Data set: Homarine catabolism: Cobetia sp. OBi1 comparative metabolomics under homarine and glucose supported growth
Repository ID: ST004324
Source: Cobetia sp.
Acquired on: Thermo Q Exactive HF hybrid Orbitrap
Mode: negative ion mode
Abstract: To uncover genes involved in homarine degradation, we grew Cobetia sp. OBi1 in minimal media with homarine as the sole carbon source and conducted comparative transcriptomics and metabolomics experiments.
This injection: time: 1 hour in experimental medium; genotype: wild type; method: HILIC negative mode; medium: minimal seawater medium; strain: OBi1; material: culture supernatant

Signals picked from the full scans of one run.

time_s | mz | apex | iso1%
844 | 196.885 | 2.0e5 | -
844 | 173.047 | 1.9e5 | -
844 | 228.070 | 1.7e5 | -
844 | 96.942 | 1.0e5 | -
844 | 101.035 | 7.2e4 | -
845 | 409.002 | 3.8e5 | -
845 | 227.606 | 1.3e5 | -
845 | 232.874 | 1.3e5 | -
845 | 117.018 | 1.3e5 | -
845 | 136.939 | 1.1e5 | -
845 | 506.970 | 8.7e4 | -
848 | 336.860 | 1.9e5 | -
849 | 374.900 | 9.1e4 | -
849 | 129.055 | 7.3e4 | -
849 | 456.809 | 6.1e4 | -
849 | 238.879 | 5.8e4 | -
849 | 473.284 | 4.9e4 | -
850 | 252.915 | 3.7e5 | -
850 | 270.926 | 3.4e5 | -
850 | 152.917 | 1.6e5 | -
850 | 238.892 | 1.5e5 | -
851 | 348.904 | 8.3e4 | -
852 | 194.906 | 4.4e5 | -
852 | 293.177 | 8.2e4 | -
852 | 248.080 | 6.1e4 | -
852 | 260.874 | 6.0e4 | -
852 | 134.915 | 5.8e4 | -
853 | 272.884 | 1.3e5 | -
853 | 224.907 | 6.1e4 | -
854 | 99.925 | 9.6e4 | -
854 | 192.910 | 8.4e4 | -
854 | 158.016 | 7.4e4 | -
855 | 66.009 | 3.4e5 | -
855 | 158.934 | 1.7e5 | -
855 | 84.019 | 8.8e4 | -
855 | 76.003 | 8.7e4 | -
855 | 102.055 | 8.0e4 | -
855 | 139.051 | 7.9e4 | -
855 | 108.039 | 6.4e4 | -
856 | 195.906 | 6.9e4 | -
856 | 243.993 | 5.6e4 | -
857 | 107.024 | 3.3e5 | -
857 | 90.009 | 2.7e5 | -
857 | 164.046 | 1.2e5 | -
857 | 120.019 | 9.8e4 | -
857 | 188.057 | 9.0e4 | -
857 | 98.035 | 8.6e4 | -
857 | 161.083 | 8.1e4 | -
857 | 107.037 | 7.9e4 | -
857 | 110.024 | 7.6e4 | -
857 | 115.014 | 7.6e4 | -
857 | 204.089 | 7.2e4 | -
857 | 151.051 | 7.0e4 | -
857 | 230.105 | 6.3e4 | -
857 | 174.078 | 5.9e4 | -
857 | 142.040 | 5.1e4 | -
858 | 61.036 | 8.3e4 | -
858 | 232.925 | 8.0e4 | -
859 | 227.604 | 7.6e4 | -
860 | 186.933 | 4.9e4 | -
861 | 154.947 | 2.1e5 | -
861 | 235.954 | 7.1e4 | -
861 | 239.088 | 5.6e4 | -
862 | 61.998 | 1.9e5 | -
862 | 61.027 | 6.3e4 | -
865 | 61.009 | 9.0e4 | -
865 | 102.019 | 5.1e4 | -
867 | 237.125 | 8.6e4 | -
868 | 157.011 | 1.0e5 | -
869 | 94.992 | 4.0e5 | -
870 | 99.008 | 5.3e4 | -
871 | 76.987 | 8.1e4 | -
872 | 131.036 | 3.6e5 | -
872 | 175.062 | 2.7e5 | -
872 | 147.067 | 2.5e5 | -
872 | 162.067 | 2.5e5 | -
872 | 134.072 | 1.5e5 | -
872 | 184.063 | 1.3e5 | -
872 | 152.046 | 1.3e5 | -
872 | 193.073 | 9.5e4 | -
872 | 228.089 | 9.1e4 | -
872 | 188.058 | 9.1e4 | -
872 | 203.094 | 8.5e4 | -
872 | 210.079 | 8.4e4 | -
872 | 160.062 | 8.2e4 | -
872 | 200.058 | 8.1e4 | -
872 | 162.078 | 7.9e4 | -
872 | 189.040 | 7.3e4 | -
872 | 191.057 | 7.2e4 | -
872 | 138.030 | 7.2e4 | -
872 | 108.039 | 6.8e4 | -
872 | 104.024 | 6.5e4 | -
872 | 156.056 | 5.1e4 | -
872 | 204.089 | 4.9e4 | -
873 | 298.914 | 1.2e5 | -
873 | 142.040 | 5.1e4 | -
873 | 179.057 | 4.9e4 | -
874 | 61.027 | 8.1e4 | -
874 | 138.940 | 5.2e4 | -
875 | 173.957 | 8.4e4 | -
876 | 143.071 | 5.8e4 | -
876 | 158.072 | 5.2e4 | -
876 | 84.044 | 4.9e4 | -
877 | 116.034 | 7.0e4 | -
877 | 135.030 | 6.6e4 | -
877 | 174.078 | 5.7e4 | -
878 | 194.940 | 7.3e4 | -
879 | 114.934 | 5.5e4 | -
882 | 175.024 | 7.7e4 | -
883 | 61.036 | 8.2e4 | -
883 | 178.062 | 5.6e4 | -
883 | 154.959 | 5.1e4 | -
884 | 195.992 | 1.3e5 | -
885 | 198.954 | 1.7e5 | -
885 | 94.004 | 9.0e4 | -
888 | 146.024 | 8.1e4 | -
889 | 96.976 | 2.6e5 | -
889 | 159.011 | 8.3e4 | -
891 | 148.113 | 6.9e4 | -
891 | 84.027 | 5.2e4 | -
892 | 61.998 | 2.3e5 | -
892 | 115.039 | 1.7e5 | -
892 | 238.870 | 5.9e4 | -
892 | 358.882 | 5.2e4 | -
893 | 210.060 | 2.8e5 | -
893 | 237.871 | 5.5e4 | -
894 | 68.024 | 1.1e5 | -
894 | 162.893 | 7.8e4 | -
894 | 159.030 | 5.6e4 | -
894 | 156.894 | 5.0e4 | -
895 | 61.017 | 8.0e4 | -
895 | 240.871 | 6.5e4 | -
895 | 135.035 | 6.3e4 | -
895 | 186.933 | 5.8e4 | -
896 | 65.997 | 2.6e5 | -
896 | 172.062 | 1.7e5 | -
896 | 166.062 | 1.5e5 | -
896 | 93.020 | 1.1e5 | -
896 | 185.083 | 1.0e5 | -
896 | 72.992 | 9.4e4 | -
896 | 227.603 | 8.6e4 | -
896 | 211.074 | 7.1e4 | -
896 | 141.030 | 6.4e4 | -
896 | 85.040 | 5.4e4 | -
897 | 150.067 | 4.4e5 | -
897 | 133.051 | 3.5e5 | -
897 | 107.024 | 3.1e5 | -
897 | 162.067 | 2.7e5 | -
897 | 110.035 | 2.6e5 | -
897 | 189.078 | 2.4e5 | -
897 | 149.046 | 1.8e5 | -
897 | 202.073 | 1.7e5 | -
897 | 190.073 | 1.6e5 | -
897 | 96.056 | 1.6e5 | -
897 | 160.051 | 1.4e5 | -
897 | 164.046 | 1.3e5 | -
897 | 139.051 | 1.1e5 | -
897 | 227.606 | 8.7e4 | -
897 | 205.073 | 8.5e4 | -
897 | 135.067 | 8.1e4 | -
897 | 176.083 | 6.3e4 | -
897 | 255.101 | 5.4e4 | -
897 | 168.077 | 5.3e4 | -
897 | 234.872 | 5.2e4 | -
898 | 135.056 | 1.4e5 | -
898 | 76.003 | 1.3e5 | -
898 | 119.061 | 1.1e5 | -
898 | 100.003 | 9.5e4 | -
898 | 158.016 | 9.2e4 | -
898 | 193.073 | 8.7e4 | -
898 | 336.899 | 7.7e4 | -
898 | 142.040 | 6.7e4 | -
898 | 230.105 | 5.4e4 | -
899 | 92.050 | 2.6e5 | -
899 | 276.932 | 8.3e4 | -
900 | 157.011 | 1.4e5 | -
900 | 174.078 | 6.4e4 | -
900 | 102.019 | 5.5e4 | -
901 | 165.019 | 1.2e5 | -
901 | 115.003 | 6.4e4 | -
901 | 112.014 | 5.5e4 | -
903 | 93.008 | 2.0e5 | -
903 | 206.163 | 8.2e4 | -
903 | 158.072 | 7.7e4 | -
903 | 239.105 | 6.3e4 | -
904 | 61.009 | 9.9e4 | -
904 | 114.934 | 5.3e4 | -
905 | 111.019 | 1.9e5 | -
905 | 76.987 | 1.4e5 | -
905 | 84.019 | 1.3e5 | -
905 | 94.003 | 7.6e4 | -
906 | 93.020 | 7.7e4 | -
907 | 184.063 | 1.4e5 | -
907 | 156.056 | 1.3e5 | -
907 | 228.089 | 1.1e5 | -
907 | 183.067 | 9.8e4 | -
907 | 158.047 | 9.3e4 | -
907 | 178.062 | 8.1e4 | -
907 | 188.057 | 7.5e4 | -
907 | 162.078 | 7.0e4 | -
908 | 90.009 | 2.3e5 | -
908 | 185.011 | 7.4e4 | -
909 | 66.009 | 3.9e5 | -
909 | 175.062 | 3.9e5 | -
909 | 108.019 | 2.8e5 | -
909 | 134.072 | 1.8e5 | -
909 | 200.094 | 1.3e5 | -
909 | 210.079 | 1.2e5 | -
909 | 127.050 | 1.1e5 | -
909 | 191.094 | 1.1e5 | -
909 | 138.030 | 1.1e5 | -
909 | 98.035 | 1.1e5 | -
909 | 320.897 | 9.8e4 | -
909 | 203.094 | 8.5e4 | -
909 | 174.067 | 8.2e4 | -
909 | 196.063 | 7.5e4 | -
909 | 297.154 | 7.2e4 | -
909 | 132.019 | 6.7e4 | -
910 | 249.971 | 5.3e4 | -
911 | 95.979 | 3.3e5 | -
911 | 103.039 | 5.2e4 | -
912 | 225.089 | 1.0e5 | -
912 | 143.071 | 5.4e4 | -
913 | 151.062 | 6.8e4 | -
913 | 162.030 | 5.0e4 | -
914 | 61.027 | 7.4e4 | -
915 | 406.903 | 6.9e4 | -
916 | 99.008 | 5.3e4 | -
916 | 194.940 | 5.3e4 | -
917 | 220.936 | 9.6e4 | -
917 | 102.019 | 4.9e4 | -
919 | 135.030 | 1.2e5 | -
919 | 239.088 | 6.2e4 | -
919 | 113.023 | 5.3e4 | -
919 | 137.046 | 5.2e4 | -
920 | 138.066 | 2.3e5 | -
920 | 147.067 | 2.2e5 | -
920 | 164.082 | 7.8e4 | -
920 | 174.078 | 7.7e4 | -
920 | 151.051 | 6.2e4 | -
920 | 162.078 | 6.2e4 | -
920 | 104.024 | 5.5e4 | -
921 | 110.024 | 5.9e4 | -
922 | 61.027 | 8.5e4 | -
923 | 196.063 | 5.5e4 | -
925 | 210.079 | 1.1e5 | -
925 | 123.019 | 1.0e5 | -
925 | 61.010 | 9.5e4 | -
925 | 61.003 | 9.0e4 | -
925 | 243.100 | 6.8e4 | -
925 | 239.105 | 6.2e4 | -
925 | 176.083 | 5.8e4 | -
925 | 92.032 | 5.3e4 | -
925 | 204.089 | 5.3e4 | -
927 | 158.934 | 7.1e4 | -
927 | 173.957 | 5.8e4 | -
928 | 76.003 | 1.3e5 | -
928 | 212.018 | 6.6e4 | -
929 | 157.011 | 1.3e5 | -
930 | 258.922 | 1.7e5 | -
930 | 227.202 | 5.2e4 | -
931 | 154.959 | 6.6e4 | -
931 | 61.017 | 6.6e4 | -
931 | 228.051 | 5.1e4 | -
932 | 158.072 | 5.8e4 | -
933 | 98.035 | 8.2e4 | -
933 | 135.067 | 5.1e4 | -
933 | 115.014 | 5.0e4 | -
934 | 122.035 | 4.2e5 | -
934 | 66.009 | 3.1e5 | -
934 | 93.008 | 1.7e5 | -
934 | 125.035 | 1.7e5 | -
934 | 112.039 | 8.7e4 | -
934 | 76.987 | 7.0e4 | -
934 | 191.057 | 7.0e4 | -
934 | 203.094 | 6.6e4 | -
934 | 225.090 | 6.5e4 | -
934 | 197.958 | 6.1e4 | -
934 | 147.030 | 5.7e4 | -
934 | 200.094 | 5.1e4 | -
935 | 228.089 | 5.2e4 | -
935 | 141.030 | 5.0e4 | -
936 | 224.930 | 6.5e4 | -
936 | 212.133 | 5.6e4 | -
938 | 246.930 | 5.7e4 | -
938 | 358.882 | 5.3e4 | -
939 | 406.904 | 5.8e4 | -
939 | 227.202 | 5.7e4 | -
940 | 151.062 | 5.5e4 | -
940 | 339.201 | 5.1e4 | -
941 | 122.035 | 2.2e5 | -
941 | 194.940 | 6.3e4 | -
943 | 195.906 | 7.4e4 | -
945 | 93.018 | 1.2e5 | -
946 | 117.928 | 1.1e5 | -
946 | 212.132 | 5.5e4 | -
946 | 99.925 | 5.3e4 | -
948 | 141.001 | 2.0e5 | -
948 | 61.003 | 7.4e4 | -
949 | 114.933 | 6.1e4 | -
951 | 122.035 | 3.2e5 | -
951 | 135.067 | 6.5e4 | -
951 | 151.051 | 6.2e4 | -
951 | 200.094 | 5.9e4 | -
951 | 138.940 | 5.0e4 | -
951 | 199.062 | 5.0e4 | -
952 | 116.034 | 7.4e4 | -
952 | 180.078 | 6.0e4 | -
952 | 146.055 | 5.0e4 | -
954 | 91.021 | 1.8e5 | -
954 | 119.061 | 6.4e4 | -
954 | 68.024 | 5.9e4 | -
956 | 82.960 | 7.0e4 | -
958 | 183.067 | 7.9e4 | -
958 | 314.887 | 6.6e4 | -
958 | 71.013 | 6.6e4 | -
958 | 113.023 | 5.1e4 | -
959 | 293.177 | 7.9e4 | -
960 | 112.985 | 5.7e4 | -
962 | 98.024 | 3.0e5 | -
962 | 84.019 | 1.2e5 | -
962 | 84.027 | 7.4e4 | -
962 | 159.011 | 7.2e4 | -
962 | 173.957 | 6.5e4 | -
963 | 188.058 | 8.5e4 | -
963 | 127.014 | 4.9e4 | -
964 | 276.932 | 5.1e4 | -
966 | 108.019 | 3.0e5 | -
966 | 93.008 | 2.4e5 | -
966 | 149.046 | 2.2e5 | -
966 | 69.008 | 2.2e5 | -
966 | 76.003 | 2.0e5 | -
966 | 202.073 | 2.0e5 | -
966 | 101.023 | 1.8e5 | -
966 | 140.046 | 1.7e5 | -
966 | 104.024 | 1.3e5 | -
966 | 76.987 | 1.3e5 | -
966 | 138.030 | 1.2e5 | -
966 | 210.079 | 1.1e5 | -
966 | 179.057 | 1.1e5 | -
966 | 151.062 | 9.9e4 | -
966 | 160.062 | 9.3e4 | -
966 | 147.030 | 9.3e4 | -
966 | 98.035 | 9.2e4 | -
966 | 137.046 | 8.5e4 | -
966 | 158.072 | 7.8e4 | -
966 | 193.073 | 7.8e4 | -
966 | 135.067 | 7.6e4 | -
966 | 204.089 | 7.5e4 | -
966 | 165.041 | 7.3e4 | -
966 | 117.045 | 6.8e4 | -
966 | 205.073 | 6.6e4 | -
966 | 207.088 | 6.5e4 | -
966 | 162.078 | 6.4e4 | -
966 | 174.078 | 6.1e4 | -
966 | 230.105 | 6.1e4 | -
966 | 85.040 | 6.1e4 | -
966 | 141.066 | 5.8e4 | -
966 | 199.062 | 5.4e4 | -
966 | 194.940 | 5.1e4 | -
967 | 107.024 | 3.8e5 | -
967 | 138.067 | 2.6e5 | -
967 | 121.040 | 2.6e5 | -
967 | 161.046 | 1.6e5 | -
967 | 94.004 | 1.1e5 | -
967 | 203.094 | 7.8e4 | -
967 | 121.044 | 7.0e4 | -
967 | 154.062 | 5.5e4 | -
967 | 102.019 | 5.2e4 | -
968 | 209.009 | 1.0e5 | -
968 | 191.057 | 7.8e4 | -
968 | 61.036 | 7.3e4 | -
968 | 227.202 | 6.7e4 | -
968 | 283.630 | 6.5e4 | -
968 | 294.904 | 5.2e4 | -
969 | 200.058 | 7.4e4 | -
972 | 158.047 | 7.6e4 | -
972 | 114.934 | 5.0e4 | -
972 | 148.961 | 5.0e4 | -
973 | 139.937 | 1.3e5 | -
973 | 129.091 | 1.2e5 | -
973 | 88.987 | 5.0e4 | -
976 | 115.050 | 5.1e4 | -
978 | 249.971 | 5.9e4 | -
980 | 96.984 | 5.9e4 | -
982 | 180.078 | 7.9e4 | -
982 | 135.067 | 7.6e4 | -
982 | 188.094 | 5.4e4 | -
985 | 61.036 | 8.5e4 | -
985 | 116.034 | 7.0e4 | -
986 | 61.009 | 1.2e5 | -
986 | 61.027 | 7.8e4 | -
987 | 276.932 | 6.8e4 | -
988 | 142.040 | 6.2e4 | -
988 | 141.030 | 5.7e4 | -
989 | 212.132 | 5.9e4 | -
991 | 204.089 | 6.5e4 | -
991 | 168.041 | 6.3e4 | -
991 | 169.051 | 6.1e4 | -
992 | 161.046 | 1.3e5 | -
